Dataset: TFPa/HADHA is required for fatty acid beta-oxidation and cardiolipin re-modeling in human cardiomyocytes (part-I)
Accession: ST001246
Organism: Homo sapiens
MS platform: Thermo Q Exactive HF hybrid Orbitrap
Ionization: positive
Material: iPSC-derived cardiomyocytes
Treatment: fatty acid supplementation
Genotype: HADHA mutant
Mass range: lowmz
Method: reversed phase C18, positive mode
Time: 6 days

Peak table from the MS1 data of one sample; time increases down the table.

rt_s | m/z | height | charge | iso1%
131 | 186.1853 | 6.3e4 | - | -
132 | 140.0681 | 4.9e4 | - | -
132 | 130.1650 | 6.5e4 | - | -
133 | 196.1602 | 1.6e5 | - | -
133 | 210.3169 | 9.0e4 | - | -
133 | 159.0265 | 4.7e4 | - | -
134 | 125.0710 | 1.4e5 | - | -
134 | 196.1611 | 1.7e5 | - | -
134 | 144.1383 | 7.7e4 | - | -
134 | 243.2432 | 6.0e4 | - | -
134 | 214.0599 | 5.7e4 | - | -
135 | 579.2927 | 7.4e4 | - | -
135 | 351.2568 | 6.3e4 | - | -
135 | 260.1507 | 6.1e4 | - | -
135 | 202.8740 | 6.3e4 | - | -
136 | 214.0671 | 1.4e5 | - | -
136 | 433.2420 | 5.6e4 | - | -
136 | 217.0975 | 5.5e4 | - | -
136 | 142.9964 | 1.1e5 | - | -
136 | 216.7419 | 4.6e4 | - | -
137 | 214.1480 | 1.2e5 | - | -
137 | 142.9385 | 8.1e4 | - | -
138 | 274.8813 | 5.5e4 | - | -
138 | 142.1226 | 5.0e4 | - | -
138 | 210.3281 | 9.0e4 | - | -
138 | 216.7345 | 6.2e4 | - | -
138 | 138.1277 | 8.5e4 | - | -
138 | 437.3454 | 5.5e4 | - | -
138 | 167.0338 | 5.1e4 | - | -
138 | 130.1527 | 4.7e4 | - | -
139 | 224.1280 | 6.1e4 | - | -
139 | 211.4944 | 4.6e4 | - | -
139 | 142.0039 | 1.7e5 | - | -
139 | 579.2927 | 8.5e4 | - | -
139 | 237.0758 | 8.1e4 | - | -
140 | 209.0807 | 9.4e4 | - | -
140 | 210.3334 | 6.0e4 | - | -
140 | 217.9476 | 5.3e4 | - | -
140 | 247.1663 | 6.2e4 | - | -
140 | 277.0977 | 5.2e4 | - | -
140 | 414.8680 | 4.8e4 | - | -
140 | 258.1153 | 4.6e4 | - | -
141 | 352.8973 | 5.6e4 | - | -
142 | 193.9739 | 5.3e4 | - | -
142 | 461.2724 | 5.1e4 | - | -
142 | 188.0615 | 5.4e4 | - | -
143 | 214.0304 | 1.0e5 | - | -
143 | 196.1836 | 7.3e4 | - | -
144 | 144.0635 | 5.3e4 | - | -
144 | 214.0551 | 4.7e4 | - | -
144 | 142.0039 | 1.5e5 | - | -
144 | 190.8480 | 7.5e4 | - | -
145 | 210.3437 | 6.2e4 | - | -
145 | 215.7820 | 6.1e4 | - | -
145 | 170.1174 | 7.6e4 | - | -
146 | 220.0509 | 5.0e4 | - | -
146 | 338.8490 | 6.3e4 | - | -
146 | 151.0965 | 5.8e4 | - | -
146 | 140.9036 | 5.2e4 | - | -
147 | 326.3163 | 9.9e4 | - | -
147 | 279.1768 | 6.8e4 | - | -
147 | 563.5509 | 2.2e5 | 1 | 50
147 | 342.3112 | 1.1e5 | - | -
147 | 265.2524 | 7.7e4 | - | -
147 | 174.1276 | 5.7e4 | - | -
147 | 130.1533 | 5.1e4 | - | -
148 | 320.2349 | 9.1e4 | - | -
148 | 318.7911 | 5.7e4 | - | -
148 | 306.7654 | 5.1e4 | - | -
149 | 146.0634 | 1.5e5 | - | -
149 | 130.1646 | 7.8e4 | - | -
149 | 217.0975 | 5.4e4 | - | -
150 | 185.1149 | 1.1e5 | - | -
150 | 214.1153 | 5.2e4 | - | -
150 | 159.0266 | 5.2e4 | - | -
151 | 142.9184 | 4.7e4 | - | -
152 | 130.1532 | 6.6e4 | - | -
152 | 237.1710 | 5.8e4 | - | -
152 | 252.0455 | 1.2e5 | - | -
152 | 258.1497 | 1.0e5 | - | -
152 | 342.1676 | 1.0e5 | - | -
152 | 130.0500 | 5.6e4 | - | -
152 | 339.0687 | 5.6e4 | - | -
153 | 213.2322 | 1.3e5 | - | -
153 | 214.9523 | 1.1e5 | - | -
153 | 270.8614 | 8.3e4 | - | -
153 | 130.1648 | 8.2e4 | - | -
154 | 142.0039 | 1.5e5 | - | -
154 | 214.1121 | 1.0e5 | - | -
154 | 237.0764 | 8.6e4 | - | -
155 | 178.1227 | 8.4e4 | - | -
155 | 303.1469 | 1.1e5 | - | -
156 | 197.1676 | 1.0e5 | - | -
156 | 217.9689 | 1.1e5 | - | -
156 | 256.2632 | 5.4e4 | - | -
157 | 142.9386 | 6.6e4 | - | -
157 | 196.1591 | 1.7e5 | - | -
157 | 414.8680 | 5.1e4 | - | -
158 | 198.1956 | 8.8e4 | - | -
158 | 214.1154 | 8.1e4 | - | -
158 | 170.1540 | 5.3e4 | - | -
158 | 328.1756 | 5.0e4 | - | -
158 | 163.1291 | 4.9e4 | - | -
158 | 252.8007 | 5.1e4 | - | -
159 | 478.3889 | 7.6e4 | - | -
159 | 130.1646 | 7.3e4 | - | -
159 | 266.8493 | 6.3e4 | - | -
159 | 188.0615 | 5.5e4 | - | -
159 | 213.1605 | 5.1e4 | - | -
160 | 167.0127 | 1.1e5 | - | -
160 | 179.0637 | 5.0e4 | - | -
160 | 183.9449 | 4.9e4 | - | -
161 | 248.8067 | 6.4e4 | - | -
161 | 256.2633 | 5.6e4 | - | -
161 | 151.0275 | 5.1e4 | - | -
161 | 448.3500 | 4.8e4 | - | -
161 | 382.3009 | 4.7e4 | - | -
161 | 274.8813 | 5.6e4 | - | -
162 | 211.4916 | 6.9e4 | - | -
162 | 217.9564 | 6.6e4 | - | -
162 | 187.1262 | 9.1e4 | - | -
162 | 196.1832 | 6.8e4 | - | -
163 | 326.8227 | 7.8e4 | - | -
163 | 216.7353 | 7.2e4 | - | -
163 | 218.1514 | 8.5e4 | - | -
163 | 210.3302 | 7.1e4 | - | -
163 | 258.1152 | 5.0e4 | - | -
164 | 279.1768 | 7.7e4 | - | -
164 | 284.9100 | 6.7e4 | - | -
165 | 260.1504 | 6.2e4 | - | -
165 | 220.0510 | 5.2e4 | - | -
165 | 231.1428 | 4.7e4 | - | -
166 | 214.0334 | 1.4e5 | - | -
166 | 214.1120 | 1.0e5 | - | -
166 | 217.9448 | 7.2e4 | - | -
166 | 210.3358 | 6.7e4 | - | -
166 | 186.0442 | 6.2e4 | - | -
167 | 214.1456 | 1.2e5 | - | -
167 | 136.0870 | 6.4e4 | - | -
167 | 228.1960 | 1.4e5 | - | -
167 | 226.1803 | 6.8e4 | - | -
168 | 431.3841 | 8.2e4 | - | -
168 | 130.1533 | 8.0e4 | - | -
168 | 192.8452 | 8.0e4 | - | -
169 | 196.1833 | 6.3e4 | - | -
169 | 416.2145 | 5.2e4 | - | -
169 | 258.1154 | 5.0e4 | - | -
169 | 371.1010 | 1.9e5 | - | -
169 | 214.0303 | 1.1e5 | - | -
169 | 582.2075 | 7.5e4 | - | -
169 | 217.0975 | 6.0e4 | - | -
169 | 294.8654 | 6.0e4 | - | -
170 | 214.0705 | 2.1e5 | - | -
170 | 140.9035 | 6.0e4 | - | -
170 | 156.9484 | 6.8e4 | - | -
172 | 414.2307 | 6.5e4 | - | -
172 | 146.0634 | 1.5e5 | - | -
173 | 167.0339 | 9.4e4 | - | -
173 | 214.0635 | 8.2e4 | - | -
173 | 342.8689 | 6.1e4 | - | -
173 | 328.1761 | 5.1e4 | - | -
174 | 210.3127 | 1.2e5 | - | -
174 | 252.8007 | 5.9e4 | - | -
174 | 174.1276 | 5.8e4 | - | -
175 | 217.9677 | 1.1e5 | - | -
175 | 217.0975 | 6.2e4 | - | -
175 | 213.1605 | 6.0e4 | - | -
175 | 214.9538 | 1.2e5 | - | -
175 | 336.8516 | 1.0e5 | - | -
175 | 198.1961 | 9.9e4 | - | -
176 | 276.1985 | 9.0e4 | - | -
176 | 408.3092 | 6.2e4 | - | -
176 | 130.1613 | 2.1e5 | - | -
176 | 228.1960 | 1.4e5 | - | -
176 | 431.3839 | 9.5e4 | - | -
176 | 244.1908 | 6.6e4 | - | -
177 | 130.1532 | 8.5e4 | - | -
177 | 196.1607 | 1.6e5 | - | -
177 | 213.2311 | 1.2e5 | - | -
177 | 351.2560 | 7.5e4 | - | -
177 | 208.1905 | 6.2e4 | - | -
177 | 196.1834 | 7.2e4 | - | -
178 | 214.1155 | 8.1e4 | - | -
178 | 326.2230 | 1.8e5 | - | -
178 | 250.8039 | 8.3e4 | - | -
179 | 210.3153 | 1.1e5 | - | -
179 | 264.8523 | 6.7e4 | - | -
179 | 284.9105 | 5.5e4 | - | -
180 | 128.9535 | 5.2e4 | - | -
181 | 139.0478 | 9.6e4 | - | -
181 | 130.1533 | 9.1e4 | - | -
182 | 258.8177 | 7.7e4 | - | -
182 | 218.0843 | 6.3e4 | - | -
182 | 190.0499 | 1.0e5 | - | -
183 | 153.1386 | 1.2e5 | - | -
183 | 130.1532 | 9.9e4 | - | -
183 | 130.1646 | 1.0e5 | - | -
183 | 159.0266 | 5.3e4 | - | -
184 | 214.0705 | 1.5e5 | - | -
184 | 210.3130 | 1.3e5 | - | -
184 | 217.9688 | 1.2e5 | - | -
184 | 186.0539 | 8.2e4 | - | -
184 | 353.2661 | 1.9e5 | - | -
184 | 130.1625 | 1.8e5 | - | -
184 | 252.0455 | 1.0e5 | - | -
185 | 258.1497 | 1.0e5 | - | -
185 | 214.0672 | 1.6e5 | - | -
185 | 351.9884 | 7.3e4 | - | -
186 | 214.1086 | 1.6e5 | - | -
186 | 214.1154 | 1.2e5 | - | -
186 | 198.1958 | 1.1e5 | - | -
186 | 308.2070 | 9.8e4 | - | -
187 | 308.7623 | 9.5e4 | - | -
187 | 196.1592 | 1.8e5 | - | -
187 | 196.1611 | 1.6e5 | - | -
187 | 368.2701 | 7.8e4 | - | -
187 | 214.1123 | 1.3e5 | - | -
187 | 197.1676 | 8.5e4 | - | -
188 | 479.2508 | 1.9e5 | - | -
188 | 149.0305 | 8.9e4 | - | -
188 | 811.5685 | 7.7e4 | - | -
188 | 223.8838 | 7.3e4 | - | -
188 | 172.1332 | 8.1e4 | - | -
188 | 199.1830 | 5.9e4 | - | -
189 | 142.9481 | 1.7e5 | - | -
189 | 346.8805 | 4.7e4 | - | -
190 | 149.0163 | 1.1e5 | - | -
190 | 184.1444 | 1.1e5 | - | -
190 | 580.2961 | 9.2e4 | - | -
190 | 218.1515 | 1.1e5 | - | -
190 | 500.3216 | 9.9e4 | - | -
190 | 132.1657 | 9.3e4 | - | -
190 | 352.8973 | 8.5e4 | - | -
190 | 310.3103 | 7.7e4 | - | -
191 | 214.9525 | 1.4e5 | - | -
191 | 213.2329 | 1.3e5 | - | -
191 | 188.0614 | 4.6e4 | - | -
191 | 228.1961 | 1.4e5 | - | -
191 | 213.2306 | 1.3e5 | - | -
192 | 130.1533 | 1.1e5 | - | -
192 | 266.8495 | 7.5e4 | - | -
192 | 372.2438 | 6.4e4 | - | -
193 | 256.2633 | 7.3e4 | - | -
193 | 190.1223 | 7.0e4 | - | -
193 | 318.1182 | 8.8e4 | - | -
193 | 351.9886 | 7.3e4 | - | -
193 | 247.1665 | 1.2e5 | - | -
193 | 151.0275 | 8.8e4 | - | -
193 | 324.2282 | 5.3e4 | - | -
194 | 342.1677 | 1.8e5 | - | -
194 | 411.3401 | 1.4e5 | - | -
194 | 449.3371 | 7.4e4 | - | -
194 | 316.7763 | 4.6e4 | - | -
194 | 190.0499 | 1.0e5 | - | -
194 | 122.0964 | 9.4e4 | - | -
194 | 156.1383 | 6.9e4 | - | -
194 | 397.2713 | 6.2e4 | - | -
195 | 196.8651 | 1.3e5 | - | -
195 | 252.0456 | 1.2e5 | - | -
195 | 281.8427 | 1.2e5 | - | -
195 | 130.1532 | 1.1e5 | - | -
195 | 214.0660 | 9.8e4 | - | -
195 | 222.8792 | 8.8e4 | - | -
195 | 637.9706 | 7.9e4 | - | -
195 | 149.0164 | 1.3e5 | - | -
195 | 214.1443 | 8.8e4 | - | -
195 | 214.0562 | 5.2e4 | - | -
197 | 213.2321 | 1.4e5 | - | -
197 | 214.9528 | 1.3e5 | - | -
197 | 220.0510 | 4.9e4 | - | -
197 | 196.1792 | 1.7e5 | - | -
197 | 214.1479 | 1.7e5 | - | -
197 | 185.1150 | 1.2e5 | - | -
197 | 214.1165 | 8.1e4 | - | -
198 | 136.0871 | 7.8e4 | - | -
199 | 254.8237 | 1.5e5 | - | -
199 | 227.2064 | 8.8e4 | - | -
199 | 372.3189 | 7.6e4 | - | -
199 | 614.4084 | 1.5e5 | - | -
199 | 282.2793 | 1.0e5 | - | -
199 | 659.4813 | 8.7e4 | - | -
199 | 372.7378 | 8.4e4 | - | -
199 | 368.2699 | 7.1e4 | - | -
199 | 151.0964 | 7.4e4 | - | -
199 | 122.0811 | 4.8e4 | - | -
200 | 411.3401 | 1.6e5 | - | -
200 | 593.4410 | 1.5e5 | - | -
200 | 153.1386 | 1.3e5 | - | -
200 | 448.3498 | 4.7e4 | - | -
200 | 986.4888 | 2.1e5 | - | -
200 | 279.1452 | 1.2e5 | - | -
200 | 154.0443 | 1.0e5 | - | -
201 | 146.9803 | 6.7e4 | - | -
201 | 205.0803 | 5.3e4 | - | -
202 | 210.3133 | 1.4e5 | - | -
202 | 214.1120 | 1.0e5 | - | -
202 | 239.2247 | 8.8e4 | - | -
202 | 146.0634 | 1.7e5 | - | -
202 | 214.0331 | 1.5e5 | - | -
202 | 179.1431 | 9.3e4 | - | -
203 | 218.1516 | 1.1e5 | - | -
203 | 170.1175 | 8.7e4 | - | -
203 | 571.9310 | 8.1e4 | - | -
203 | 214.1154 | 7.5e4 | - | -
203 | 210.3156 | 1.3e5 | - | -
203 | 500.3221 | 7.9e4 | - | -
204 | 199.1827 | 6.7e4 | - | -
204 | 371.3153 | 2.4e5 | - | -
204 | 692.4211 | 1.8e5 | - | -
204 | 454.2924 | 1.5e5 | - | -
204 | 158.1539 | 1.5e5 | - | -
204 | 218.1208 | 1.1e5 | - | -
204 | 659.4812 | 9.3e4 | - | -
204 | 157.1165 | 9.2e4 | - | -
204 | 353.2518 | 8.7e4 | - | -
204 | 172.1332 | 7.9e4 | - | -
205 | 480.3953 | 1.6e5 | - | -
205 | 637.4673 | 1.1e5 | - | -
205 | 217.9674 | 1.4e5 | - | -
205 | 158.9640 | 1.0e5 | - | -
205 | 138.9065 | 9.2e4 | - | -
205 | 282.2793 | 9.1e4 | - | -
205 | 312.7821 | 7.3e4 | - | -
205 | 549.9170 | 4.7e4 | - | -
205 | 142.9964 | 1.4e5 | - | -
205 | 382.3006 | 1.2e5 | - | -
205 | 615.4552 | 1.1e5 | 2 | 92
205 | 316.7765 | 4.7e4 | - | -
206 | 450.3576 | 1.9e5 | - | -
206 | 342.8689 | 7.1e4 | - | -
206 | 368.4250 | 1.3e5 | - | -
206 | 178.0951 | 1.0e5 | - | -
206 | 637.9698 | 8.1e4 | - | -
207 | 344.8656 | 9.6e4 | - | -
207 | 527.4026 | 9.1e4 | - | -
207 | 593.9429 | 8.1e4 | - | -
207 | 416.3735 | 8.8e4 | - | -
207 | 223.8837 | 8.4e4 | - | -
207 | 210.0841 | 7.3e4 | - | -
207 | 205.0802 | 5.4e4 | - | -
208 | 130.1533 | 1.2e5 | - | -
208 | 264.8524 | 6.4e4 | - | -
208 | 615.4104 | 4.7e4 | - | -
208 | 198.8622 | 1.6e5 | - | -
208 | 274.8812 | 1.0e5 | - | -
208 | 214.0571 | 7.1e4 | - | -
209 | 214.0706 | 2.1e5 | - | -
209 | 214.1476 | 1.4e5 | - | -
209 | 279.1451 | 1.3e5 | - | -
209 | 259.1472 | 2.4e5 | - | -
209 | 214.1087 | 2.3e5 | - | -
209 | 214.9542 | 1.4e5 | - | -
210 | 243.9416 | 9.0e4 | - | -
210 | 192.0734 | 5.0e4 | - | -
210 | 346.8805 | 1.2e5 | - | -
210 | 454.2922 | 1.1e5 | - | -
210 | 185.1149 | 1.1e5 | - | -
210 | 189.0732 | 1.0e5 | - | -
210 | 494.4106 | 4.8e4 | - | -
211 | 430.2430 | 1.4e5 | - | -
211 | 637.4674 | 9.6e4 | - | -
211 | 336.8516 | 8.4e4 | - | -
211 | 130.1648 | 1.4e5 | - | -
211 | 197.1675 | 1.2e5 | - | -
212 | 279.1409 | 1.6e5 | - | -
212 | 125.0710 | 1.2e5 | - | -
212 | 571.4285 | 1.2e5 | - | -
212 | 549.4156 | 8.9e4 | - | -
212 | 210.0841 | 7.9e4 | - | -
212 | 659.4810 | 4.7e4 | - | -
212 | 149.0163 | 1.2e5 | - | -
212 | 388.3421 | 7.2e4 | - | -
212 | 324.2283 | 5.2e4 | - | -
213 | 142.1227 | 7.4e4 | - | -
214 | 256.8205 | 2.0e5 | - | -
214 | 178.1227 | 9.3e4 | - | -
214 | 148.9353 | 5.1e4 | - | -
214 | 213.2295 | 1.9e5 | - | -
214 | 214.9550 | 1.9e5 | - | -
214 | 615.4551 | 9.4e4 | - | -
215 | 200.1919 | 1.2e5 | - | -
215 | 413.2495 | 5.3e4 | - | -
215 | 232.1139 | 4.8e4 | - | -
216 | 214.1452 | 1.2e5 | - | -
216 | 214.0652 | 1.2e5 | - | -
216 | 140.9035 | 7.7e4 | - | -
216 | 352.8973 | 1.2e5 | - | -
216 | 190.1223 | 5.0e4 | - | -
217 | 430.2434 | 1.4e5 | - | -
217 | 192.0735 | 5.2e4 | - | -
217 | 196.1802 | 1.7e5 | - | -
217 | 214.1485 | 1.1e5 | - | -
217 | 149.0163 | 1.1e5 | - | -
217 | 283.8398 | 9.8e4 | - | -
217 | 210.3155 | 9.8e4 | - | -
217 | 572.3611 | 7.9e4 | - | -
218 | 130.1647 | 1.5e5 | - | -
218 | 197.1676 | 1.0e5 | - | -
218 | 449.3371 | 9.2e4 | - | -
218 | 593.4410 | 4.8e4 | - | -
